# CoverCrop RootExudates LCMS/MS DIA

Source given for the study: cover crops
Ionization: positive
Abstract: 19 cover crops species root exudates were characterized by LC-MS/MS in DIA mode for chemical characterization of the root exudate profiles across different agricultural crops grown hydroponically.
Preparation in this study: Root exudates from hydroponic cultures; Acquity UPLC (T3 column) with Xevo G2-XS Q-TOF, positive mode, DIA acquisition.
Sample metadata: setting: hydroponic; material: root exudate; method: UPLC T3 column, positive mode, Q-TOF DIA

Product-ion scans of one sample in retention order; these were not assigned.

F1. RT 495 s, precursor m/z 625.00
{84.9596 (I=16), 105.0337 (I=9), 201.0466 (I=12), 279.0935 (I=12), 314.2838 (I=11), 333.2042 (I=9), 337.1047 (I=89), 338.1081 (I=16), 339.1778 (I=17), 373.2546 (I=7), 401.1722 (I=23), 411.1988 (I=100), 412.2017 (I=18), 437.1935 (I=23)}

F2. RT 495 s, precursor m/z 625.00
{84.9599 (I=14), 105.0339 (I=11), 201.0470 (I=12), 279.0934 (I=12), 314.2842 (I=10), 337.1046 (I=100), 338.1086 (I=18), 339.1781 (I=14), 373.2574 (I=8), 401.1731 (I=14), 411.1991 (I=82), 412.2027 (I=14), 429.2838 (I=7), 437.1950 (I=11)}

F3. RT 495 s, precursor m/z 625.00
{77.0385 (I=8), 84.9598 (I=14), 105.0337 (I=11), 201.0468 (I=10), 279.0926 (I=11), 314.2838 (I=9), 337.1045 (I=100), 338.1084 (I=18), 339.1765 (I=10), 373.2552 (I=7), 401.1719 (I=12), 411.1985 (I=74), 412.2021 (I=13), 429.2822 (I=9)}

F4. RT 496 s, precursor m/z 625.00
{77.0387 (I=7), 84.9600 (I=14), 105.0336 (I=10), 201.0465 (I=11), 279.0935 (I=11), 314.2842 (I=7), 337.1044 (I=100), 338.1077 (I=18), 339.1804 (I=6), 373.2558 (I=7), 401.1717 (I=13), 411.1985 (I=79), 412.2021 (I=14), 429.2824 (I=8)}

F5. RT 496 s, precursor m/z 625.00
{84.9599 (I=16), 105.0339 (I=10), 201.0464 (I=13), 279.0931 (I=16), 314.2842 (I=11), 328.2995 (I=7), 337.1044 (I=100), 337.2378 (I=8), 338.1085 (I=19), 401.1719 (I=26), 411.1983 (I=94), 412.2020 (I=16), 413.2856 (I=8), 429.2821 (I=10)}

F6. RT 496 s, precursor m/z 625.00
{84.9597 (I=19), 201.0466 (I=13), 279.0938 (I=15), 314.2842 (I=14), 328.2999 (I=9), 337.1049 (I=86), 337.2358 (I=14), 338.1080 (I=14), 401.1726 (I=51), 402.1771 (I=12), 411.1986 (I=100), 412.2026 (I=20), 429.2830 (I=13), 533.3289 (I=10)}

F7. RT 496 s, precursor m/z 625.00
{84.9599 (I=23), 201.0466 (I=14), 253.1959 (I=9), 279.0938 (I=14), 314.2839 (I=12), 337.1051 (I=62), 337.2354 (I=21), 339.1795 (I=10), 401.1722 (I=78), 402.1772 (I=19), 411.1987 (I=100), 412.2040 (I=20), 429.2820 (I=13), 533.3293 (I=11)}

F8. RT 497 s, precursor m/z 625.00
{84.9602 (I=22), 201.0460 (I=16), 279.0937 (I=17), 314.2848 (I=13), 328.3003 (I=10), 337.1053 (I=37), 337.2352 (I=27), 339.1783 (I=11), 401.1726 (I=100), 402.1763 (I=23), 411.1992 (I=84), 412.2031 (I=15), 429.2811 (I=12), 533.3297 (I=14)}

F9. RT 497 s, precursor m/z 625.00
{84.9599 (I=21), 201.0468 (I=14), 279.0938 (I=16), 314.2853 (I=12), 328.2993 (I=10), 337.1055 (I=17), 337.2357 (I=29), 339.1802 (I=12), 401.1728 (I=100), 402.1758 (I=23), 411.1994 (I=59), 412.2038 (I=11), 429.2825 (I=12), 533.3306 (I=13)}

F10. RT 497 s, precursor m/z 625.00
{84.9599 (I=24), 201.0465 (I=18), 279.0934 (I=19), 288.1609 (I=13), 314.2837 (I=13), 328.2994 (I=13), 337.2353 (I=29), 339.1786 (I=16), 401.1718 (I=100), 402.1750 (I=23), 411.1988 (I=54), 429.2818 (I=13), 497.2361 (I=15), 533.3279 (I=15)}

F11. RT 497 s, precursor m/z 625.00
{84.9595 (I=28), 201.0467 (I=25), 210.0868 (I=14), 279.0931 (I=27), 288.1606 (I=16), 314.2845 (I=15), 328.2997 (I=15), 337.2346 (I=27), 339.1782 (I=24), 401.1727 (I=100), 402.1761 (I=21), 411.1996 (I=56), 497.2357 (I=27), 533.3300 (I=18)}

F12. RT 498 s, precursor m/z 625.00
{84.9604 (I=40), 201.0467 (I=35), 210.0871 (I=24), 279.0937 (I=38), 288.1613 (I=24), 314.2840 (I=24), 328.3019 (I=28), 337.2344 (I=26), 339.1790 (I=29), 401.1725 (I=100), 411.1984 (I=82), 429.2821 (I=23), 497.2356 (I=51), 533.3288 (I=31)}

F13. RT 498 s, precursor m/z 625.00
{84.9597 (I=40), 201.0465 (I=35), 210.0872 (I=31), 279.0934 (I=37), 314.2833 (I=22), 326.2848 (I=24), 328.2994 (I=25), 335.2195 (I=19), 339.1782 (I=27), 401.1722 (I=60), 411.1987 (I=100), 429.2780 (I=19), 497.2354 (I=58), 533.3307 (I=29)}

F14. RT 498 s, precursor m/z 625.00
{84.9599 (I=37), 201.0471 (I=29), 210.0867 (I=34), 279.0940 (I=33), 314.2847 (I=24), 326.2850 (I=18), 328.3008 (I=24), 333.2047 (I=16), 339.1794 (I=17), 401.1733 (I=28), 411.1989 (I=100), 429.2776 (I=22), 497.2354 (I=63), 533.3291 (I=24)}

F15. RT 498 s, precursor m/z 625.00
{84.9595 (I=37), 201.0475 (I=37), 210.0863 (I=30), 279.0929 (I=30), 314.2848 (I=19), 326.2848 (I=19), 328.2998 (I=22), 335.2194 (I=16), 339.1782 (I=14), 411.1985 (I=100), 412.2035 (I=18), 429.2787 (I=21), 497.2357 (I=68), 533.3309 (I=25)}

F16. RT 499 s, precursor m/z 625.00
{84.9601 (I=39), 201.0455 (I=28), 210.0870 (I=30), 279.0938 (I=30), 314.2844 (I=23), 315.1586 (I=14), 326.2845 (I=18), 328.3000 (I=21), 333.2039 (I=13), 335.2181 (I=13), 411.1986 (I=100), 412.2026 (I=18), 497.2357 (I=65), 533.3309 (I=22)}

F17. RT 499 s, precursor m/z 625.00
{84.9596 (I=38), 201.0460 (I=31), 210.0859 (I=34), 279.0938 (I=36), 314.2841 (I=23), 315.1555 (I=17), 326.2848 (I=22), 328.2997 (I=21), 335.2206 (I=17), 411.1987 (I=100), 412.2028 (I=18), 497.2360 (I=67), 498.2394 (I=17), 533.3291 (I=21)}

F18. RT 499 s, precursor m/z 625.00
{84.9596 (I=49), 201.0467 (I=38), 210.0861 (I=39), 279.0933 (I=39), 314.2852 (I=31), 316.3000 (I=20), 326.2843 (I=23), 328.3000 (I=28), 335.2193 (I=19), 381.2604 (I=30), 411.1984 (I=100), 417.2818 (I=26), 497.2349 (I=84), 533.3292 (I=22)}

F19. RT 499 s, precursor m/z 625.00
{84.9599 (I=62), 201.0470 (I=46), 210.0860 (I=43), 279.0934 (I=50), 314.2836 (I=32), 316.3001 (I=25), 326.2851 (I=24), 328.2991 (I=34), 335.2188 (I=21), 381.2615 (I=58), 411.1987 (I=100), 417.2816 (I=42), 497.2347 (I=98), 498.2420 (I=22)}

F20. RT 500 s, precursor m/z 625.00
{84.9599 (I=60), 201.0465 (I=44), 210.0874 (I=46), 279.0940 (I=43), 314.2849 (I=37), 316.2995 (I=28), 326.2835 (I=27), 328.3000 (I=37), 335.2183 (I=21), 381.2611 (I=79), 411.1986 (I=85), 417.2814 (I=47), 497.2352 (I=100), 498.2396 (I=22)}

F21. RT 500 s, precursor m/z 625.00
{84.9598 (I=56), 201.0470 (I=43), 210.0870 (I=48), 279.0932 (I=50), 314.2845 (I=30), 316.2997 (I=24), 326.2844 (I=26), 328.2994 (I=33), 335.2199 (I=21), 381.2610 (I=93), 411.1995 (I=57), 417.2821 (I=41), 497.2357 (I=100), 498.2400 (I=22)}

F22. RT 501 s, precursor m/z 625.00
{84.9599 (I=43), 201.0466 (I=33), 210.0864 (I=49), 279.0936 (I=38), 314.2847 (I=29), 316.3003 (I=20), 326.2850 (I=20), 328.3013 (I=28), 381.1310 (I=26), 381.2618 (I=60), 411.2002 (I=33), 417.2831 (I=20), 497.2361 (I=100), 498.2388 (I=19)}

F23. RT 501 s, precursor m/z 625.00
{84.9601 (I=40), 201.0463 (I=23), 210.0869 (I=50), 279.0928 (I=27), 314.2843 (I=20), 316.2990 (I=12), 326.2856 (I=14), 328.2996 (I=21), 335.2195 (I=13), 381.1313 (I=30), 381.2614 (I=36), 411.2003 (I=23), 497.2358 (I=100), 498.2395 (I=23)}

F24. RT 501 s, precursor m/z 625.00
{84.9599 (I=31), 110.0339 (I=11), 201.0466 (I=26), 210.0865 (I=46), 279.0936 (I=27), 314.2851 (I=14), 316.3014 (I=11), 326.2844 (I=13), 328.3002 (I=16), 381.1313 (I=26), 381.2620 (I=19), 411.2006 (I=16), 497.2355 (I=100), 498.2384 (I=20)}

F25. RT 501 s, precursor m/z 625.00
{84.9602 (I=26), 110.0342 (I=10), 201.0468 (I=22), 210.0864 (I=48), 279.0929 (I=23), 314.2849 (I=16), 327.1685 (I=12), 328.3011 (I=15), 335.2189 (I=10), 381.1322 (I=21), 381.2616 (I=13), 411.2001 (I=15), 497.2360 (I=100), 498.2386 (I=20)}

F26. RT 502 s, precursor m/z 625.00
{84.9599 (I=22), 110.0344 (I=10), 201.0468 (I=16), 210.0864 (I=43), 279.0936 (I=20), 314.2856 (I=13), 327.1690 (I=21), 328.2999 (I=12), 335.2192 (I=10), 351.1808 (I=10), 381.1318 (I=12), 411.2000 (I=12), 497.2359 (I=100), 498.2390 (I=21)}

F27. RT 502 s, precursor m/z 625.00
{84.9596 (I=22), 110.0345 (I=11), 201.0466 (I=18), 210.0868 (I=41), 279.0945 (I=24), 314.2845 (I=11), 327.1681 (I=37), 328.3000 (I=12), 351.1827 (I=10), 411.1992 (I=14), 437.1950 (I=11), 497.2362 (I=100), 498.2393 (I=23), 529.2774 (I=12)}

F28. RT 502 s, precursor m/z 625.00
{84.9599 (I=27), 201.0469 (I=21), 210.0869 (I=43), 279.0940 (I=24), 300.2881 (I=13), 314.2848 (I=13), 327.1683 (I=60), 328.3007 (I=13), 335.2185 (I=11), 397.1843 (I=13), 411.2010 (I=11), 497.2361 (I=100), 498.2393 (I=21), 529.2776 (I=11)}

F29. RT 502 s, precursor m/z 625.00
{84.9601 (I=31), 201.0466 (I=33), 210.0870 (I=38), 279.0937 (I=31), 314.2836 (I=14), 327.1681 (I=85), 328.1736 (I=14), 328.3000 (I=16), 335.2200 (I=15), 347.1261 (I=14), 381.2625 (I=14), 397.1846 (I=19), 497.2358 (I=100), 498.2401 (I=21)}

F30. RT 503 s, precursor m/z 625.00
{84.9598 (I=32), 201.0467 (I=27), 210.0869 (I=29), 279.0939 (I=31), 316.3008 (I=15), 327.1683 (I=100), 328.3006 (I=16), 335.2190 (I=16), 347.1256 (I=17), 381.2611 (I=17), 397.1847 (I=20), 412.3216 (I=34), 497.2361 (I=89), 498.2394 (I=18)}

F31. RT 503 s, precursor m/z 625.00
{84.9597 (I=33), 201.0469 (I=27), 210.0871 (I=19), 279.0934 (I=25), 314.2847 (I=16), 327.1682 (I=100), 328.1732 (I=17), 328.3020 (I=18), 347.1259 (I=19), 381.2609 (I=19), 397.1846 (I=20), 412.3207 (I=52), 429.1896 (I=27), 497.2359 (I=61)}

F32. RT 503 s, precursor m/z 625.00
{84.9602 (I=40), 201.0464 (I=42), 279.0928 (I=39), 327.1678 (I=100), 328.3004 (I=22), 335.2184 (I=19), 347.2561 (I=20), 381.2613 (I=37), 397.1838 (I=22), 412.3206 (I=90), 413.3246 (I=23), 429.1880 (I=93), 497.2360 (I=57), 621.4194 (I=23)}

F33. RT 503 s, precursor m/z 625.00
{84.9596 (I=20), 173.0602 (I=10), 201.0465 (I=17), 279.0940 (I=18), 327.1678 (I=30), 328.3002 (I=12), 381.2613 (I=25), 412.3214 (I=42), 413.3239 (I=11), 429.1880 (I=100), 430.1914 (I=20), 461.3087 (I=11), 497.2359 (I=23), 621.4180 (I=13)}

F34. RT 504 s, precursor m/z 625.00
{84.9600 (I=9), 173.0596 (I=7), 201.0464 (I=8), 256.1707 (I=5), 279.0944 (I=7), 314.2850 (I=5), 327.1672 (I=8), 381.2610 (I=16), 412.3210 (I=16), 429.1881 (I=100), 430.1919 (I=22), 461.3076 (I=6), 497.2361 (I=10), 621.4171 (I=7)}

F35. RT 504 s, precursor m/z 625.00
{84.9602 (I=5), 105.0338 (I=3), 173.0598 (I=7), 201.0472 (I=4), 279.0937 (I=4), 328.2998 (I=3), 381.2610 (I=11), 412.3211 (I=7), 429.1884 (I=100), 430.1918 (I=23), 431.1949 (I=3), 461.3088 (I=4), 497.2356 (I=7), 621.4170 (I=5)}

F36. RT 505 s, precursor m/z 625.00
{84.9596 (I=3), 105.0339 (I=3), 173.0593 (I=7), 210.0861 (I=6), 279.0931 (I=2), 425.2857 (I=3), 429.1880 (I=100), 429.3975 (I=3), 430.1914 (I=22), 431.1963 (I=3), 497.2354 (I=12), 498.2393 (I=3), 621.4174 (I=10), 622.4216 (I=3)}

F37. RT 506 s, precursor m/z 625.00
{84.9599 (I=5), 105.0341 (I=3), 173.0602 (I=7), 201.0468 (I=3), 210.0868 (I=11), 279.0938 (I=4), 328.2999 (I=3), 425.2877 (I=3), 429.1884 (I=100), 430.1921 (I=22), 497.2357 (I=22), 498.2406 (I=4), 621.4183 (I=17), 622.4219 (I=5)}

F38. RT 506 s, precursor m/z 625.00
{84.9596 (I=7), 110.0341 (I=5), 173.0593 (I=7), 201.0466 (I=7), 210.0863 (I=18), 279.0946 (I=7), 328.3010 (I=5), 381.2621 (I=4), 429.1884 (I=100), 430.1922 (I=23), 497.2360 (I=37), 498.2396 (I=8), 621.4180 (I=32), 622.4233 (I=9)}

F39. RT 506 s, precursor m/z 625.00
{84.9597 (I=8), 110.0342 (I=6), 173.0591 (I=7), 201.0466 (I=7), 210.0866 (I=25), 279.0938 (I=7), 328.2998 (I=5), 381.2619 (I=5), 429.1883 (I=100), 430.1918 (I=22), 497.2363 (I=48), 498.2394 (I=10), 621.4180 (I=47), 622.4216 (I=14)}

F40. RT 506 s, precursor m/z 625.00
{84.9599 (I=7), 110.0342 (I=4), 173.0592 (I=7), 201.0470 (I=7), 210.0868 (I=22), 279.0934 (I=8), 328.2999 (I=4), 351.1809 (I=4), 429.1883 (I=100), 430.1919 (I=23), 497.2358 (I=40), 498.2396 (I=9), 621.4183 (I=47), 622.4222 (I=14)}

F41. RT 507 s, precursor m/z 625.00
{84.9597 (I=5), 105.0336 (I=4), 110.0344 (I=3), 173.0595 (I=7), 201.0466 (I=4), 210.0864 (I=13), 279.0930 (I=4), 429.1882 (I=100), 430.1920 (I=23), 431.1945 (I=4), 497.2357 (I=25), 498.2396 (I=5), 621.4183 (I=37), 622.4213 (I=11)}

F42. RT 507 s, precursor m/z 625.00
{84.9601 (I=3), 105.0340 (I=4), 173.0598 (I=8), 201.0475 (I=3), 210.0861 (I=7), 279.0933 (I=3), 429.1885 (I=100), 429.3983 (I=3), 430.1920 (I=23), 431.1955 (I=3), 497.2364 (I=14), 498.2405 (I=3), 621.4190 (I=31), 622.4228 (I=10)}

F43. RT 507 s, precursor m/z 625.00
{84.9600 (I=3), 105.0337 (I=4), 173.0596 (I=8), 201.0471 (I=2), 210.0862 (I=4), 423.2005 (I=4), 429.1886 (I=100), 429.3983 (I=3), 430.1920 (I=23), 431.1948 (I=3), 497.2361 (I=8), 617.3301 (I=2), 621.4186 (I=29), 622.4221 (I=9)}

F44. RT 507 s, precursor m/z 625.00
{84.9601 (I=2), 105.0334 (I=4), 173.0596 (I=8), 210.0867 (I=2), 423.1992 (I=6), 429.1885 (I=100), 429.3980 (I=3), 430.1916 (I=22), 431.1944 (I=4), 497.2365 (I=5), 617.3307 (I=2), 621.4183 (I=29), 622.4222 (I=9)}

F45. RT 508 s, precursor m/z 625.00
{84.9599 (I=2), 105.0336 (I=4), 173.0599 (I=8), 423.1997 (I=12), 424.2033 (I=2), 425.2885 (I=3), 429.1889 (I=100), 429.3986 (I=3), 430.1925 (I=23), 431.1951 (I=3), 497.2363 (I=4), 621.4191 (I=36), 622.4228 (I=11), 623.4265 (I=2)}

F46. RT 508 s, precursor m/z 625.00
{84.9604 (I=3), 105.0339 (I=4), 173.0597 (I=8), 423.1996 (I=21), 424.2028 (I=4), 425.2867 (I=5), 429.1889 (I=100), 429.3986 (I=3), 430.1923 (I=22), 431.1955 (I=3), 497.2375 (I=4), 621.4189 (I=45), 622.4224 (I=14), 623.4255 (I=3)}

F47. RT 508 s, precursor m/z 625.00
{84.9601 (I=4), 105.0340 (I=4), 173.0599 (I=8), 279.0933 (I=3), 423.1992 (I=40), 424.2028 (I=8), 425.2877 (I=7), 429.1887 (I=100), 430.1923 (I=22), 431.1952 (I=3), 497.2358 (I=4), 621.4193 (I=69), 622.4223 (I=21), 623.4241 (I=4)}

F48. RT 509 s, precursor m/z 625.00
{84.9602 (I=5), 173.0602 (I=6), 210.0866 (I=4), 276.1022 (I=6), 423.1993 (I=66), 424.2024 (I=12), 425.2091 (I=4), 425.2880 (I=11), 429.1887 (I=92), 430.1921 (I=20), 497.2361 (I=6), 621.4186 (I=100), 622.4227 (I=31), 623.4251 (I=7)}

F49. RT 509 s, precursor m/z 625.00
{84.9601 (I=4), 210.0865 (I=4), 276.1021 (I=10), 423.1993 (I=69), 424.2028 (I=14), 425.2090 (I=4), 425.2876 (I=10), 429.1887 (I=54), 430.1924 (I=12), 469.3144 (I=5), 497.2355 (I=5), 621.4189 (I=100), 622.4224 (I=32), 623.4254 (I=7)}

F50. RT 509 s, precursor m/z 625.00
{84.9601 (I=4), 201.0473 (I=4), 276.1022 (I=11), 423.1991 (I=61), 424.2023 (I=13), 425.2118 (I=5), 425.2871 (I=7), 429.1887 (I=32), 430.1922 (I=7), 469.3131 (I=5), 497.2350 (I=4), 621.4186 (I=100), 622.4224 (I=32), 623.4244 (I=6)}

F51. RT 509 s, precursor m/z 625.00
{84.9600 (I=4), 117.0908 (I=4), 276.1021 (I=12), 423.1991 (I=49), 424.2031 (I=10), 425.2112 (I=5), 425.2880 (I=5), 429.1888 (I=29), 430.1920 (I=6), 469.3137 (I=6), 497.2359 (I=3), 621.4186 (I=100), 622.4225 (I=32), 623.4247 (I=7)}

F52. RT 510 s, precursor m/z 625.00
{84.9600 (I=3), 117.0910 (I=3), 276.1019 (I=10), 279.0946 (I=3), 423.1992 (I=36), 424.2032 (I=7), 425.2129 (I=4), 425.2874 (I=3), 429.1882 (I=33), 430.1921 (I=7), 469.3135 (I=5), 621.4185 (I=100), 622.4221 (I=31), 623.4232 (I=6)}

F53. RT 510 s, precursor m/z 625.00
{84.9598 (I=3), 117.0907 (I=3), 276.1020 (I=8), 413.1959 (I=3), 423.1994 (I=28), 424.2028 (I=6), 425.2120 (I=3), 429.1886 (I=44), 430.1920 (I=10), 469.3143 (I=4), 547.3474 (I=3), 621.4185 (I=100), 622.4222 (I=31), 623.4248 (I=7)}

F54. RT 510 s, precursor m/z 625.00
{84.9603 (I=3), 117.0910 (I=3), 201.0470 (I=3), 276.1026 (I=6), 413.1946 (I=3), 423.1989 (I=26), 424.2026 (I=5), 425.2129 (I=3), 429.1885 (I=57), 430.1919 (I=13), 547.3456 (I=5), 621.4183 (I=100), 622.4224 (I=32), 623.4252 (I=7)}

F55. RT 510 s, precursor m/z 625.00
{117.0909 (I=3), 276.1033 (I=3), 279.0943 (I=3), 311.1275 (I=3), 413.1957 (I=3), 423.1990 (I=27), 424.2028 (I=6), 425.2126 (I=3), 429.1885 (I=60), 430.1921 (I=13), 547.3459 (I=6), 621.4186 (I=100), 622.4224 (I=31), 623.4244 (I=6)}

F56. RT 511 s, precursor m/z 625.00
{84.9602 (I=3), 117.0916 (I=3), 201.0469 (I=3), 311.1271 (I=5), 413.1952 (I=3), 423.1994 (I=35), 424.2032 (I=7), 425.2122 (I=4), 429.1887 (I=57), 430.1923 (I=13), 547.3453 (I=7), 621.4184 (I=100), 622.4227 (I=31), 623.4249 (I=7)}

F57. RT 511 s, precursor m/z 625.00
{117.0911 (I=3), 203.1074 (I=3), 279.0944 (I=3), 305.1095 (I=4), 311.1273 (I=9), 423.1990 (I=45), 424.2027 (I=9), 425.2117 (I=5), 429.1888 (I=50), 430.1922 (I=11), 547.3459 (I=9), 621.4186 (I=100), 622.4225 (I=31), 623.4245 (I=7)}

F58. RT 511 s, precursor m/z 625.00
{117.0910 (I=4), 203.1071 (I=4), 305.1095 (I=5), 311.1273 (I=10), 423.1992 (I=52), 424.2026 (I=10), 425.2122 (I=6), 429.1887 (I=38), 430.1923 (I=8), 547.3464 (I=11), 599.2639 (I=4), 621.4183 (I=100), 622.4221 (I=31), 623.4239 (I=6)}

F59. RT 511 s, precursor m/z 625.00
{117.0914 (I=4), 203.1068 (I=4), 305.1098 (I=6), 311.1270 (I=12), 423.1992 (I=53), 424.2030 (I=11), 425.2121 (I=6), 429.1889 (I=25), 430.1926 (I=5), 547.3457 (I=12), 599.2648 (I=5), 621.4186 (I=100), 622.4225 (I=31), 623.4246 (I=7)}

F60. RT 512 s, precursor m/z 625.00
{117.0915 (I=4), 203.1072 (I=4), 305.1100 (I=7), 311.1271 (I=13), 423.1996 (I=52), 424.2029 (I=10), 425.2128 (I=7), 429.1891 (I=16), 430.1932 (I=3), 547.3461 (I=15), 599.2639 (I=5), 621.4188 (I=100), 622.4224 (I=31), 623.4250 (I=7)}

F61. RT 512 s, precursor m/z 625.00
{117.0909 (I=4), 203.1073 (I=4), 305.1099 (I=7), 311.1268 (I=13), 423.1992 (I=44), 424.2024 (I=8), 425.2124 (I=6), 429.1887 (I=10), 547.3456 (I=17), 548.3489 (I=4), 599.2644 (I=6), 621.4184 (I=100), 622.4222 (I=31), 623.4247 (I=7)}

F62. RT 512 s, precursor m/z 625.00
{117.0915 (I=4), 305.1099 (I=7), 311.1273 (I=13), 423.1993 (I=33), 424.2026 (I=6), 425.2133 (I=6), 429.1895 (I=8), 469.3145 (I=5), 547.3460 (I=20), 548.3489 (I=5), 599.2648 (I=6), 621.4189 (I=100), 622.4223 (I=30), 623.4243 (I=6)}

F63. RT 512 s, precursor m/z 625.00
{200.2012 (I=5), 305.1103 (I=6), 311.1270 (I=13), 423.1994 (I=23), 424.2026 (I=4), 425.2138 (I=6), 429.1888 (I=9), 469.3132 (I=8), 547.3462 (I=24), 548.3490 (I=5), 599.2643 (I=5), 621.4187 (I=100), 622.4226 (I=30), 623.4243 (I=6)}

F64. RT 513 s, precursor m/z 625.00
{117.0910 (I=4), 200.2011 (I=19), 305.1098 (I=6), 311.1268 (I=13), 423.1992 (I=15), 425.2141 (I=5), 429.1888 (I=16), 469.3144 (I=9), 547.3463 (I=28), 548.3497 (I=7), 599.2639 (I=5), 621.4183 (I=100), 622.4222 (I=31), 623.4246 (I=7)}

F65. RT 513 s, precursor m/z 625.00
{88.0757 (I=7), 102.0918 (I=6), 200.2009 (I=60), 201.2043 (I=8), 311.1267 (I=12), 423.1994 (I=9), 429.1884 (I=33), 430.1923 (I=7), 469.3136 (I=11), 547.3456 (I=35), 548.3493 (I=8), 621.4182 (I=100), 622.4224 (I=32), 623.4245 (I=7)}

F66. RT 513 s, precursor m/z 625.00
{88.0758 (I=12), 102.0916 (I=10), 116.1073 (I=4), 200.2013 (I=100), 201.2048 (I=14), 311.1266 (I=8), 429.1885 (I=41), 430.1920 (I=9), 469.3137 (I=8), 547.3456 (I=28), 548.3483 (I=7), 621.4182 (I=69), 622.4217 (I=21), 623.4239 (I=4)}

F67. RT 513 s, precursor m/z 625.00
{88.0760 (I=15), 102.0917 (I=13), 116.1074 (I=5), 200.2014 (I=100), 201.2046 (I=17), 311.1273 (I=4), 423.1996 (I=3), 429.1885 (I=39), 430.1918 (I=9), 469.3142 (I=4), 547.3456 (I=19), 548.3484 (I=5), 621.4183 (I=41), 622.4222 (I=12)}

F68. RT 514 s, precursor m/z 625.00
{74.0603 (I=2), 88.0759 (I=19), 102.0916 (I=15), 116.1070 (I=6), 200.2019 (I=100), 201.2048 (I=19), 311.1268 (I=2), 423.1990 (I=2), 429.1886 (I=40), 430.1924 (I=9), 547.3460 (I=16), 548.3484 (I=4), 621.4182 (I=28), 622.4218 (I=9)}

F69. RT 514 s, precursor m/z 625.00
{74.0603 (I=3), 88.0760 (I=20), 102.0917 (I=17), 116.1074 (I=7), 200.2024 (I=100), 201.2047 (I=21), 219.1745 (I=3), 423.1999 (I=4), 429.1890 (I=38), 430.1924 (I=9), 547.3462 (I=14), 548.3488 (I=3), 621.4190 (I=21), 622.4227 (I=6)}

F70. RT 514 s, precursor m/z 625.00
{88.0759 (I=22), 102.0915 (I=19), 116.1074 (I=7), 200.2023 (I=100), 201.2048 (I=22), 219.1748 (I=4), 284.1539 (I=3), 423.1995 (I=5), 429.1886 (I=38), 430.1921 (I=8), 547.3456 (I=13), 548.3489 (I=3), 621.4187 (I=17), 622.4225 (I=5)}

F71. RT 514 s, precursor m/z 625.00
{88.0760 (I=22), 102.0916 (I=19), 116.1074 (I=7), 200.2022 (I=100), 201.2045 (I=22), 219.1740 (I=3), 284.1537 (I=3), 330.3365 (I=4), 423.1988 (I=7), 429.1883 (I=34), 430.1920 (I=7), 547.3458 (I=12), 621.4182 (I=14), 622.4216 (I=4)}

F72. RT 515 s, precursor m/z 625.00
{88.0760 (I=21), 102.0917 (I=18), 116.1075 (I=7), 200.2023 (I=100), 201.2046 (I=21), 219.1743 (I=3), 330.3367 (I=6), 423.1993 (I=9), 429.1887 (I=31), 430.1923 (I=7), 547.3459 (I=13), 548.3499 (I=3), 621.4190 (I=12), 622.4225 (I=4)}

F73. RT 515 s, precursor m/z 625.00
{88.0760 (I=19), 102.0915 (I=16), 116.1070 (I=6), 200.2019 (I=100), 201.2047 (I=20), 330.3361 (I=8), 339.1930 (I=4), 423.1993 (I=11), 429.1885 (I=28), 430.1915 (I=6), 509.2354 (I=3), 547.3455 (I=13), 548.3486 (I=3), 621.4183 (I=11)}

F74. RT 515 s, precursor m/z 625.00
{88.0760 (I=16), 102.0916 (I=14), 116.1072 (I=5), 200.2015 (I=100), 201.2046 (I=16), 330.3362 (I=9), 339.1933 (I=6), 423.1989 (I=13), 425.2139 (I=4), 429.1885 (I=26), 430.1918 (I=6), 509.2359 (I=5), 547.3456 (I=15), 621.4184 (I=11)}

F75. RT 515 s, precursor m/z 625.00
{88.0760 (I=14), 102.0915 (I=11), 200.2013 (I=100), 201.2046 (I=14), 330.3359 (I=11), 339.1934 (I=10), 423.1994 (I=14), 425.2140 (I=5), 429.1884 (I=27), 430.1926 (I=6), 509.2364 (I=7), 513.3404 (I=5), 547.3453 (I=18), 621.4186 (I=13)}

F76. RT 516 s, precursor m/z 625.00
{88.0760 (I=13), 102.0916 (I=11), 200.2012 (I=100), 201.2043 (I=13), 330.3355 (I=13), 339.1928 (I=17), 423.1999 (I=19), 425.2146 (I=9), 429.1885 (I=39), 430.1929 (I=9), 509.2361 (I=12), 513.3387 (I=10), 547.3455 (I=25), 621.4185 (I=18)}

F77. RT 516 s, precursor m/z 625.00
{88.0762 (I=12), 200.2013 (I=100), 201.2047 (I=12), 330.3345 (I=16), 339.1931 (I=34), 423.1989 (I=25), 425.2151 (I=18), 429.1885 (I=81), 430.1918 (I=17), 509.2370 (I=27), 513.3408 (I=21), 547.3456 (I=46), 548.3496 (I=10), 621.4182 (I=29)}

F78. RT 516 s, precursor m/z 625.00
{84.9601 (I=10), 200.2012 (I=50), 279.0940 (I=11), 330.3341 (I=10), 339.1928 (I=33), 343.1322 (I=14), 423.1991 (I=16), 425.2151 (I=18), 429.1883 (I=100), 430.1920 (I=21), 509.2358 (I=28), 513.3395 (I=22), 547.3457 (I=44), 621.4193 (I=26)}

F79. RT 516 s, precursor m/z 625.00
{84.9599 (I=8), 200.2012 (I=18), 201.0476 (I=7), 279.0939 (I=8), 339.1922 (I=20), 343.1318 (I=15), 425.2145 (I=14), 429.1883 (I=100), 430.1920 (I=22), 509.2354 (I=22), 513.3386 (I=16), 547.3450 (I=28), 557.3666 (I=8), 621.4174 (I=18)}

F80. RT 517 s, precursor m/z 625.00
{84.9600 (I=7), 200.2010 (I=9), 279.0938 (I=7), 337.1140 (I=6), 339.1924 (I=13), 343.1320 (I=17), 425.2154 (I=11), 429.1884 (I=100), 430.1919 (I=23), 509.2356 (I=16), 513.3405 (I=9), 547.3458 (I=20), 557.3656 (I=6), 621.4177 (I=13)}

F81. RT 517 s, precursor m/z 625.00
{84.9600 (I=6), 200.2014 (I=5), 201.0469 (I=6), 279.0930 (I=5), 337.1146 (I=7), 339.1917 (I=7), 343.1320 (I=19), 425.2146 (I=10), 429.1881 (I=100), 430.1924 (I=22), 509.2355 (I=12), 513.3392 (I=6), 547.3453 (I=15), 621.4180 (I=10)}

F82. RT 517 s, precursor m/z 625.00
{84.9601 (I=7), 201.0462 (I=7), 279.0935 (I=7), 328.3006 (I=4), 337.1150 (I=8), 339.1929 (I=5), 343.1320 (I=21), 425.2156 (I=11), 429.1886 (I=100), 430.1928 (I=23), 509.2365 (I=10), 547.3470 (I=12), 557.3680 (I=4), 621.4182 (I=10)}

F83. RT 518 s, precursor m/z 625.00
{84.9597 (I=7), 201.0470 (I=8), 279.0941 (I=8), 328.2994 (I=4), 337.1144 (I=10), 343.1321 (I=26), 378.1409 (I=4), 425.2147 (I=14), 429.1883 (I=100), 430.1931 (I=23), 509.2354 (I=9), 547.3459 (I=10), 619.4033 (I=5), 621.4172 (I=11)}

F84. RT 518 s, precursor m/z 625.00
{84.9596 (I=9), 201.0466 (I=9), 279.0943 (I=9), 328.3000 (I=5), 337.1139 (I=13), 343.1313 (I=33), 378.1419 (I=7), 425.2153 (I=19), 429.1881 (I=100), 430.1928 (I=23), 509.2357 (I=11), 547.3450 (I=10), 619.4020 (I=7), 621.4186 (I=12)}

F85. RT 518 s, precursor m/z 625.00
{84.9599 (I=13), 201.0465 (I=12), 279.0935 (I=12), 328.2997 (I=8), 337.1146 (I=18), 343.1319 (I=46), 378.1425 (I=8), 425.2149 (I=30), 429.1885 (I=100), 430.1945 (I=23), 509.2362 (I=16), 547.3471 (I=11), 619.4032 (I=13), 621.4182 (I=14)}

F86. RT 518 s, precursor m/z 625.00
{84.9601 (I=16), 201.0475 (I=14), 279.0936 (I=15), 337.1156 (I=23), 343.1321 (I=58), 378.1415 (I=11), 423.1999 (I=12), 425.2148 (I=42), 429.1885 (I=100), 430.1951 (I=21), 509.2372 (I=25), 557.3661 (I=14), 619.4032 (I=19), 621.4178 (I=16)}

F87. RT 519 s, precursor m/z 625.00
{84.9598 (I=19), 201.0469 (I=20), 337.1154 (I=29), 343.1322 (I=75), 357.1674 (I=28), 423.1997 (I=19), 425.2153 (I=54), 429.1891 (I=100), 430.1936 (I=21), 509.2363 (I=34), 511.2519 (I=19), 557.3676 (I=24), 619.4031 (I=28), 621.4174 (I=18)}

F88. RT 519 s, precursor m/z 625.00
{84.9596 (I=20), 279.0930 (I=20), 337.1150 (I=30), 343.1318 (I=78), 357.1669 (I=50), 359.2397 (I=24), 423.1998 (I=24), 425.2147 (I=52), 429.1886 (I=100), 430.1928 (I=20), 509.2358 (I=38), 511.2512 (I=40), 557.3655 (I=28), 619.4030 (I=32)}

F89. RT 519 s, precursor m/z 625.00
{84.9596 (I=18), 279.0945 (I=18), 337.1146 (I=28), 343.1314 (I=65), 357.1672 (I=59), 359.2402 (I=24), 423.1993 (I=20), 425.2144 (I=40), 429.1883 (I=100), 430.1931 (I=23), 509.2365 (I=33), 511.2517 (I=63), 557.3665 (I=29), 619.4031 (I=30)}

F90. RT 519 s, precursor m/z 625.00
{279.0935 (I=16), 337.1153 (I=22), 343.1322 (I=51), 357.1675 (I=62), 359.2400 (I=24), 423.1984 (I=19), 425.2155 (I=31), 429.1886 (I=100), 430.1927 (I=22), 509.2365 (I=23), 511.2516 (I=88), 512.2552 (I=18), 557.3661 (I=25), 619.4026 (I=26)}

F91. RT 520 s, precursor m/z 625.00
{279.0937 (I=12), 337.1152 (I=19), 343.1320 (I=43), 357.1676 (I=55), 359.2403 (I=17), 423.1996 (I=15), 425.2149 (I=21), 429.1888 (I=99), 430.1922 (I=20), 509.2365 (I=15), 511.2517 (I=100), 512.2554 (I=24), 557.3660 (I=17), 619.4031 (I=25)}
